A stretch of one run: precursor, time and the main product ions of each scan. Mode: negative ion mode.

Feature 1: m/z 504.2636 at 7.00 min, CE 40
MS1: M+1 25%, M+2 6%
[
119.0172|3%
201.0716|44%
202.0788|100%
203.0871|95%
504.2637|6%
]

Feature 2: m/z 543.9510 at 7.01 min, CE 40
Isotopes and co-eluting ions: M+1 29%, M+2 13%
[
78.9592|5%
158.9263|6%
201.0715|51%
202.0788|99%
203.0869|100%
278.8735|3%
445.9820|4%
543.9544|5%
]

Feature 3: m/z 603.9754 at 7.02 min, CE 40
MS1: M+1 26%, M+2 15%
[
201.0715|49%
202.0788|93%
203.0869|100%
]

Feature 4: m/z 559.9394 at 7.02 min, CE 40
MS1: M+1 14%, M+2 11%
[
78.9592|3%
201.0715|48%
202.0788|88%
203.0872|100%
]

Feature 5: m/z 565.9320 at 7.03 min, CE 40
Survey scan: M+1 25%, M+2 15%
[
78.9594|6%
201.0715|54%
202.0788|100%
203.0871|95%
547.9211|3%
565.9333|6%
]

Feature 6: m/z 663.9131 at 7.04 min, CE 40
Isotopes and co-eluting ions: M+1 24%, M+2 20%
[
201.0716|45%
202.0788|100%
203.0868|99%
603.8950|4%
]

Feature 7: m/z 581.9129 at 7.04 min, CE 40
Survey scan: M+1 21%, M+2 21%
[
78.9593|6%
201.0715|42%
202.0788|100%
203.0872|97%
581.9149|4%
]

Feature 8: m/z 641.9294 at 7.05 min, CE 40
[
201.0714|44%
202.0788|100%
203.0869|87%
]

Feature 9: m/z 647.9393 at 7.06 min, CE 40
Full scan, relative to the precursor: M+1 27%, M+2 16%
[
201.0716|47%
202.0788|100%
203.0871|93%
587.9101|5%
]

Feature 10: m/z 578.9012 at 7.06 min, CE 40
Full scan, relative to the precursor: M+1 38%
[
201.0715|45%
202.0788|100%
202.1031|4%
203.0868|100%
]

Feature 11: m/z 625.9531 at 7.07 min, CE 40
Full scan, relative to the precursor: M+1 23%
[
58.8891|3%
106.9805|3%
197.8568|3%
201.0718|47%
202.0788|93%
203.0872|100%
279.7458|3%
357.1744|3%
565.9261|9%
]

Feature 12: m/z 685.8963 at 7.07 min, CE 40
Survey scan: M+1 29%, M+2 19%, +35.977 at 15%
[
201.0715|46%
202.0788|100%
203.0876|84%
625.8829|4%
]

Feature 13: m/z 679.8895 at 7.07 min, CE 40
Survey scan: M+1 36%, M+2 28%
[
78.9590|5%
201.0712|49%
202.0788|89%
203.0865|100%
]

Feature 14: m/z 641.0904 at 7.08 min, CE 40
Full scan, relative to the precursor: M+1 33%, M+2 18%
[
94.9975|3%
129.9657|3%
201.0716|47%
202.0788|98%
203.0869|100%
278.8732|3%
543.9551|4%
581.9078|4%
]

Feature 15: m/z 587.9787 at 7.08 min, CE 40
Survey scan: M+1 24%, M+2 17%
[
78.9593|5%
201.0716|38%
202.0788|100%
203.0869|91%
278.8721|4%
371.0076|3%
509.9508|3%
527.9554|4%
]

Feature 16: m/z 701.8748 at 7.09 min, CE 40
[
78.9594|6%
201.0714|45%
202.0788|100%
203.0873|98%
347.9909|4%
668.6312|3%
]

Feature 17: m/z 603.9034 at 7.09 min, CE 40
[
78.9593|9%
201.0718|57%
202.0788|100%
203.0875|99%
260.8604|4%
278.8714|17%
299.9920|4%
331.9460|4%
445.9810|5%
525.9464|4%
543.9529|25%
603.9045|4%
]

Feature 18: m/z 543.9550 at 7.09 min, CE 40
[
78.9592|58%
150.0430|12%
158.9254|33%
198.9063|4%
201.0497|4%
201.0716|43%
202.0788|90%
203.0871|100%
260.8626|12%
278.8719|41%
294.9371|8%
331.9464|14%
344.0444|4%
392.9037|6%
427.9735|6%
445.9856|41%
525.9431|29%
543.9579|49%
]

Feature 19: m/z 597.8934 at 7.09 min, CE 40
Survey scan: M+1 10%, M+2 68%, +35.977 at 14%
[
78.9593|7%
187.1498|4%
201.0714|51%
202.0788|100%
202.1030|5%
203.0872|97%
246.7858|3%
315.6738|3%
443.3976|3%
]

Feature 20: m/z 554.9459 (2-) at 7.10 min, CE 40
[
78.9592|11%
201.0716|47%
202.0788|84%
203.0866|100%
]

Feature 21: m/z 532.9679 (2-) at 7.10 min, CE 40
[
59.0935|3%
61.9157|3%
78.9593|4%
158.9260|4%
201.0713|48%
202.0788|94%
203.0871|100%
396.5782|4%
747.6383|3%
1025.0305|4%
]

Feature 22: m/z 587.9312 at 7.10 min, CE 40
[
78.9591|5%
201.0715|46%
202.0788|100%
203.0868|93%
278.8726|5%
527.9636|4%
542.9302|4%
587.9289|4%
]

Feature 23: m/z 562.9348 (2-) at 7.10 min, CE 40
[
78.9592|9%
101.2689|3%
201.0713|42%
202.0788|85%
203.0871|100%
269.7347|3%
508.9825|3%
759.1758|3%
890.6680|3%
996.4699|3%
]

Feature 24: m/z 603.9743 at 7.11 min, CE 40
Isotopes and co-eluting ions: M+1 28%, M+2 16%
[
78.9593|12%
134.1514|3%
150.0429|4%
201.0718|47%
202.0788|96%
203.0870|100%
278.8730|22%
331.9462|5%
445.9800|6%
525.9430|7%
543.9524|36%
]

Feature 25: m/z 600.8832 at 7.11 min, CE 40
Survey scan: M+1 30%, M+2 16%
[
78.9593|6%
201.0714|54%
202.0788|100%
203.0870|99%
366.8945|4%
]

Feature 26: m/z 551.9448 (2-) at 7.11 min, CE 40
[
78.9592|5%
200.0340|3%
201.0289|3%
201.0713|55%
202.0788|95%
203.0872|100%
612.6739|3%
1069.9739|3%
]

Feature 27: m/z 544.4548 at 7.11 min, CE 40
[
78.9592|76%
96.9700|5%
150.0421|16%
158.9256|50%
201.0713|45%
202.0788|100%
203.0872|98%
260.8608|16%
278.8721|55%
279.8730|5%
294.9396|6%
331.9441|14%
344.0411|7%
427.9720|7%
445.9853|52%
446.9805|5%
507.9376|5%
525.9445|27%
]

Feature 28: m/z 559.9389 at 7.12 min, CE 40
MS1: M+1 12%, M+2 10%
[
78.9590|27%
96.9702|3%
150.0423|12%
158.9258|21%
201.0716|35%
202.0788|100%
203.0871|94%
276.8401|8%
310.9127|4%
344.0401|6%
424.0064|5%
442.0201|5%
461.9594|16%
530.5588|3%
541.9182|7%
559.9372|16%
]

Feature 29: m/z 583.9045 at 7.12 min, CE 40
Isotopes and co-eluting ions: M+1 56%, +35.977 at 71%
[
78.9591|8%
201.0717|41%
202.0788|100%
202.1029|5%
203.0870|99%
]

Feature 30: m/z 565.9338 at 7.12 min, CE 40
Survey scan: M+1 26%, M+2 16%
[
78.9592|33%
150.0423|6%
198.9058|11%
201.0716|57%
202.0788|100%
203.0873|94%
211.0008|5%
278.8714|5%
300.8548|9%
331.9437|15%
349.9546|4%
353.9282|3%
414.8966|3%
427.9669|3%
445.9811|17%
463.9910|8%
547.9282|19%
565.9366|41%
]

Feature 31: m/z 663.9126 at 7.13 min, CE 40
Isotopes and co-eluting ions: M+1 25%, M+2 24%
[
78.9592|7%
201.0711|51%
202.0788|100%
203.0872|97%
353.9251|4%
565.9398|5%
603.8899|16%
606.9279|4%
]

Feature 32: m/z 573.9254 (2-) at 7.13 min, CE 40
[
78.9593|8%
201.0271|4%
201.0718|43%
202.0788|100%
203.0867|91%
]

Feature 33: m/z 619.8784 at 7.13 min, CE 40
[
78.9595|8%
201.0714|42%
202.0788|100%
203.0869|90%
]

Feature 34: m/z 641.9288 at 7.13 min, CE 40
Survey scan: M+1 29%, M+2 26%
[
78.9590|3%
201.0708|38%
202.0788|92%
203.0867|100%
544.9568|4%
]

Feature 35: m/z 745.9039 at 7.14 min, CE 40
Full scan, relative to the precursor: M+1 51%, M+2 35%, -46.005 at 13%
[
78.9592|3%
201.0711|50%
202.0788|100%
203.0870|93%
601.0679|3%
]

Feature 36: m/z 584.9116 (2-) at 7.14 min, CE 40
[
78.9596|8%
201.0721|51%
202.0788|99%
203.0872|100%
333.9269|4%
606.9177|3%
]

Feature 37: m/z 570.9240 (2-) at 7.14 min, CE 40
[
78.9592|6%
165.5978|3%
201.0714|43%
202.0788|100%
203.0868|92%
263.1541|3%
]

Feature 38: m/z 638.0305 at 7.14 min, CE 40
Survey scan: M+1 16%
[
78.9592|10%
201.0713|48%
202.0788|97%
203.0867|100%
]

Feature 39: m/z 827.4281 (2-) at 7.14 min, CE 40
[
78.9594|4%
201.0720|42%
202.0788|100%
203.0871|89%
]

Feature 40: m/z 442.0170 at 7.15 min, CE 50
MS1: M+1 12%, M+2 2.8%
[
78.9592|100%
133.0152|5%
150.0426|23%
158.9257|39%
201.0714|51%
202.0788|98%
202.9768|3%
203.0872|94%
344.0411|16%
424.0078|6%
442.0196|9%
]

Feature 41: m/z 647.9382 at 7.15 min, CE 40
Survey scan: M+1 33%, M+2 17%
[
78.9593|4%
178.8472|3%
201.0713|52%
202.0788|97%
203.0871|100%
587.9166|16%
]

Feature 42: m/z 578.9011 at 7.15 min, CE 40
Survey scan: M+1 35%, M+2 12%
[
60.0833|4%
78.9592|7%
201.0712|58%
202.0788|100%
203.0869|98%
313.8175|6%
426.1118|4%
458.0513|3%
480.9261|8%
560.8895|4%
578.9054|8%
]

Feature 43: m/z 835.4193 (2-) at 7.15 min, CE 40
[
201.0716|48%
202.0788|94%
203.0309|3%
203.0871|100%
354.3655|3%
606.9025|4%
757.3729|3%
838.0676|3%
1607.1201|3%
]

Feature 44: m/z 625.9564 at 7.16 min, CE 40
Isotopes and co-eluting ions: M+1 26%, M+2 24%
[
78.9593|5%
127.8346|3%
201.0715|37%
202.0788|100%
202.1030|5%
203.0873|85%
451.8915|6%
565.9296|11%
]

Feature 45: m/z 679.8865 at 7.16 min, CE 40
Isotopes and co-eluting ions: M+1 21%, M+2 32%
[
78.9593|8%
100.0107|3%
201.0713|43%
202.0788|100%
203.0867|95%
265.0547|3%
619.8589|4%
661.0413|3%
]

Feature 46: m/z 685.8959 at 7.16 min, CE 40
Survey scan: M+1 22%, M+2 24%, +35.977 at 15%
[
78.9591|9%
201.0283|3%
201.0714|41%
202.0788|100%
203.0869|87%
625.8741|7%
]

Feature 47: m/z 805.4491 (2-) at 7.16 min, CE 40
[
52.9350|3%
78.9589|6%
158.9264|4%
201.0306|3%
201.0715|52%
202.0788|100%
203.0870|98%
238.5205|3%
423.0924|3%
]

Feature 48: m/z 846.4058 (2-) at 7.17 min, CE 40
[
78.9594|7%
201.0283|3%
201.0711|49%
202.0788|90%
203.0871|100%
290.1252|3%
375.4319|3%
1549.7610|4%
]

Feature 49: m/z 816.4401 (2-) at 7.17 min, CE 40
[
74.9732|3%
76.9884|3%
78.9371|3%
78.9596|6%
91.4830|3%
176.9308|3%
201.0282|4%
201.0712|55%
202.0788|93%
203.0872|100%
282.6417|4%
549.5873|3%
599.9612|4%
]

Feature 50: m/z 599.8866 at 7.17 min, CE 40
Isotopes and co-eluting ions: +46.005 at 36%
[
78.9590|4%
201.0714|45%
202.0788|100%
203.0870|94%
225.9931|3%
599.8887|4%
]

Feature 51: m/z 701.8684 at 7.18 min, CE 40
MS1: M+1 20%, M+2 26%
[
78.9593|9%
201.0710|48%
202.0788|100%
203.0518|3%
203.0869|97%
385.9389|3%
450.5196|3%
491.1422|4%
641.8417|6%
]

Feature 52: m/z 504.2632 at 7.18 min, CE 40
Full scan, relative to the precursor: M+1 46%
[
78.9592|5%
94.8595|3%
119.0172|5%
180.2217|3%
201.0717|41%
202.0788|100%
203.0520|3%
203.0869|92%
504.2641|9%
]

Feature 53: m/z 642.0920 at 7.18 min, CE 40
[
64.0930|3%
78.9592|5%
201.0715|52%
202.0788|91%
203.0870|100%
278.8723|7%
445.9722|4%
543.9520|12%
581.9063|5%
]

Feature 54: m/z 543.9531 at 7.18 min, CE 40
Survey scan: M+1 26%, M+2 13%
[
78.9591|89%
150.0422|23%
158.9253|58%
198.9052|10%
201.0710|34%
202.0788|78%
203.0871|73%
260.8607|24%
278.8715|82%
294.9387|9%
331.9438|21%
344.0399|6%
392.9020|6%
424.0066|7%
427.9689|7%
445.9850|70%
525.9437|47%
543.9551|100%
]

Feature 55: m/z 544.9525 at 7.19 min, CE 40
[
78.9591|37%
150.0418|5%
158.9257|11%
180.9065|4%
201.0715|41%
202.0788|100%
203.0872|97%
253.8601|3%
260.8617|5%
261.8615|6%
278.8730|13%
279.8734|12%
315.1348|3%
332.9454|6%
446.9825|15%
526.9429|15%
544.9550|25%
]

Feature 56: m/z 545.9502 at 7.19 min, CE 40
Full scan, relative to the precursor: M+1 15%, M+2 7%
[
78.9591|9%
201.0711|44%
202.0788|100%
203.0871|86%
262.8620|5%
280.8703|16%
447.9823|4%
527.9431|9%
545.9529|17%
]

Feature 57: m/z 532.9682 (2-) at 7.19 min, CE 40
[
78.9593|10%
99.5326|3%
158.9254|13%
201.0713|43%
202.0788|100%
203.0507|4%
203.0872|87%
265.0083|3%
278.8712|6%
424.0031|4%
442.0145|4%
525.9463|6%
543.9550|4%
637.6782|3%
]

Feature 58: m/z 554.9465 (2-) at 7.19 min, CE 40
[
64.5108|3%
78.9592|24%
201.0715|44%
202.0788|98%
203.0868|100%
249.8282|4%
]

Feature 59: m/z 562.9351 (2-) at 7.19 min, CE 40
[
51.9125|3%
53.7855|4%
55.4299|3%
66.8667|4%
78.9593|18%
100.2826|3%
150.0430|3%
201.0714|47%
202.0788|100%
203.0868|100%
361.6872|3%
362.0511|6%
]

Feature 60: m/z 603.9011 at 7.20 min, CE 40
[
78.9592|23%
84.8938|3%
198.9058|4%
201.0247|3%
201.0716|45%
202.0788|80%
203.0870|100%
260.8615|10%
278.8716|25%
331.9424|4%
384.0303|4%
427.9674|4%
445.9768|12%
525.9431|14%
543.9508|47%
603.8987|3%
]

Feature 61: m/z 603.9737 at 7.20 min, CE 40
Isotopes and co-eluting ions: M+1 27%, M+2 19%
[
78.9591|24%
138.0319|3%
150.0424|7%
201.0715|47%
202.0788|100%
203.0872|93%
278.8718|31%
331.9433|6%
366.0242|4%
384.0376|4%
445.9766|7%
461.2737|4%
525.9424|14%
543.9531|59%
581.4077|3%
]

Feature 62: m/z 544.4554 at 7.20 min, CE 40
[
78.9592|100%
96.9694|6%
150.0422|21%
158.9254|53%
198.9054|7%
201.0714|38%
202.0788|76%
203.0870|80%
260.8614|21%
278.8721|80%
294.9405|12%
331.9427|16%
344.0408|6%
424.0076|8%
427.9714|8%
445.9846|61%
525.9438|49%
526.9465|7%
]

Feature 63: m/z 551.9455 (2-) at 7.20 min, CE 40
[
69.8961|3%
78.9593|9%
201.0713|52%
202.0788|100%
203.0873|88%
248.8103|3%
695.3283|3%
723.2466|4%
]

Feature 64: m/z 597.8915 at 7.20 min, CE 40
[
78.9593|7%
135.9013|3%
201.0716|44%
202.0788|100%
203.0523|3%
203.0872|94%
255.7908|3%
461.9568|5%
502.0082|3%
597.8840|4%
]

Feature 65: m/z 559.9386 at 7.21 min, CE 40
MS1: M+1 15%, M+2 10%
[
78.9591|34%
88.1146|3%
133.0164|5%
150.0424|15%
158.9257|34%
201.0713|39%
202.0788|100%
203.0872|88%
211.0030|3%
276.8395|10%
344.0419|6%
408.8898|3%
424.0046|4%
442.0198|8%
461.9617|21%
541.9197|10%
559.9379|15%
]

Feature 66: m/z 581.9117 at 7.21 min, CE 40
[
78.9592|42%
150.0429|8%
198.9061|6%
201.0715|47%
202.0788|100%
203.0871|100%
211.0020|9%
229.9529|3%
294.9405|4%
316.8329|4%
331.9451|14%
362.0515|4%
445.9785|16%
463.9945|9%
563.9043|10%
581.9117|35%
]

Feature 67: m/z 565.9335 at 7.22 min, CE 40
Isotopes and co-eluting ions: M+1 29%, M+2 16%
[
78.9591|41%
150.0430|8%
198.9060|13%
201.0717|46%
202.0788|100%
203.0872|80%
208.1855|3%
211.0024|5%
278.8716|7%
300.8559|12%
331.9423|17%
349.9549|5%
420.8091|3%
433.8949|4%
445.9833|20%
463.9893|6%
547.9278|24%
565.9368|59%
]

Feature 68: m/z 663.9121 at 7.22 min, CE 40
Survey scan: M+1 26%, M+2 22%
[
53.9689|3%
78.9592|8%
198.9067|5%
201.0715|45%
202.0788|100%
203.0871|94%
287.9856|3%
353.9241|4%
371.9412|3%
471.8478|5%
489.8550|4%
530.9870|3%
565.9385|7%
603.8923|23%
]

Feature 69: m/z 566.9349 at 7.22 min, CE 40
[
78.9588|16%
150.0434|4%
201.0716|48%
202.0788|98%
203.0873|100%
446.9801|6%
548.9264|5%
566.9366|18%
]

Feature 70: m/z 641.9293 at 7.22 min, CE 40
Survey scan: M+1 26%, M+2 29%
[
78.9592|8%
201.0712|49%
202.0788|100%
203.0869|100%
278.8705|6%
445.9780|4%
543.9550|8%
581.8972|3%
]

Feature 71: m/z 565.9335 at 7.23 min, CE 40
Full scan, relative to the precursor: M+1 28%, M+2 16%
[
52.8957|3%
78.9591|5%
159.8432|3%
201.0720|45%
202.0788|100%
203.0871|94%
302.8513|5%
549.9218|6%
]

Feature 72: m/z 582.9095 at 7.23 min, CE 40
[
78.9593|11%
201.0711|38%
202.0788|100%
203.0517|3%
203.0872|98%
582.9147|6%
]

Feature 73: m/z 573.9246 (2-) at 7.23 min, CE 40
[
78.9594|12%
182.2215|4%
201.0717|45%
202.0788|100%
203.0329|5%
203.0874|100%
213.4447|3%
467.1379|3%
621.4440|4%
972.9540|4%
]

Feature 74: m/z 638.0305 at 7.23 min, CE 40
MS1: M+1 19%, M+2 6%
[
78.9592|16%
96.9697|4%
134.0470|3%
201.0716|44%
202.0788|100%
203.0871|96%
]

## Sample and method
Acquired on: Thermo Orbitrap Exploris 120
Sample: run type: pooled QC; chromatography: HILIC; Premier ZHILIC column (2.1 × 100 mm, 1.7 μm); material: Colon
Study: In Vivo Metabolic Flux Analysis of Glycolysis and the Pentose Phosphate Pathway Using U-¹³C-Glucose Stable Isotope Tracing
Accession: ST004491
